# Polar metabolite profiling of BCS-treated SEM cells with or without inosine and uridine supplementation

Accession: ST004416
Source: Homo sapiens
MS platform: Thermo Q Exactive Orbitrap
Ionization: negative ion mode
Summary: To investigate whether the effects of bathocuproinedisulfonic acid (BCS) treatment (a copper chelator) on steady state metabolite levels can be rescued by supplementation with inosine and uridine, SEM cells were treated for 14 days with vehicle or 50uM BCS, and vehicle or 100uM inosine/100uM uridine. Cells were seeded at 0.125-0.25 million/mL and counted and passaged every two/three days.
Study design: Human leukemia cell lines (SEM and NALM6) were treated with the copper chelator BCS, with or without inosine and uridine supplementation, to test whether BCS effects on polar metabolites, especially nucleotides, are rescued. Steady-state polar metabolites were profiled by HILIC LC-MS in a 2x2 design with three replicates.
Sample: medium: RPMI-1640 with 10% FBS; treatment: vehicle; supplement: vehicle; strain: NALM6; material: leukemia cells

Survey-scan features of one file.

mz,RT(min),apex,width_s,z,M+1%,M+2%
350.861,14.74,3.9e4,50,-,-,-
401.036,14.74,3.8e4,26,-,-,-
184.992,14.74,2.4e4,23,-,-,-
275.041,14.77,1.1e5,17,-,-,-
394.986,14.77,6.0e4,16,-,-,-
479.068,14.77,5.9e4,32,-,-,-
282.993,14.77,5.3e4,77,-,-,-
715.944,14.77,4.4e4,29,-,-,-
305.015,14.77,3.8e4,17,-,-,-
428.933,14.77,3.3e4,19,-,-,-
790.941,14.77,3.0e4,19,-,-,-
572.001,14.77,3.0e4,20,-,-,-
185.156,14.77,2.9e4,28,-,-,-
330.980,14.77,2.8e4,10,-,-,-
206.031,14.77,2.7e4,10,-,-,-
336.327,14.77,2.6e4,5,-,-,-
325.014,14.79,3.3e4,12,-,-,-
369.003,14.81,1.0e5,17,-,-,-
390.031,14.81,6.1e4,19,-,-,-
494.890,14.81,5.0e4,56,-,-,-
183.000,14.81,2.9e4,36,-,-,-
487.200,14.81,2.6e4,11,-,-,-
215.986,14.81,2.6e4,11,-,-,-
215.014,14.83,3.3e4,22,-,-,-
156.945,14.83,3.0e4,12,-,-,-
501.216,14.83,2.7e4,25,-,-,-
222.983,14.83,2.5e4,10,-,-,-
127.053,14.83,2.3e4,17,-,-,-
298.987,14.85,6.1e4,28,-,-,-
377.036,14.85,3.5e4,12,-,-,-
233.031,14.85,3.0e4,44,-,-,-
238.892,14.85,2.5e4,10,-,-,-
170.834,14.85,2.5e4,13,-,-,-
279.939,14.87,2.6e4,32,-,-,-
198.010,14.87,2.4e4,18,-,-,-
129.021,14.89,1.5e6,17,-,-,-
127.005,14.89,5.7e5,24,-,-,-
379.052,14.89,3.9e4,7,-,-,-
219.042,14.89,3.6e4,119,-,-,-
586.992,14.89,2.9e4,28,-,-,-
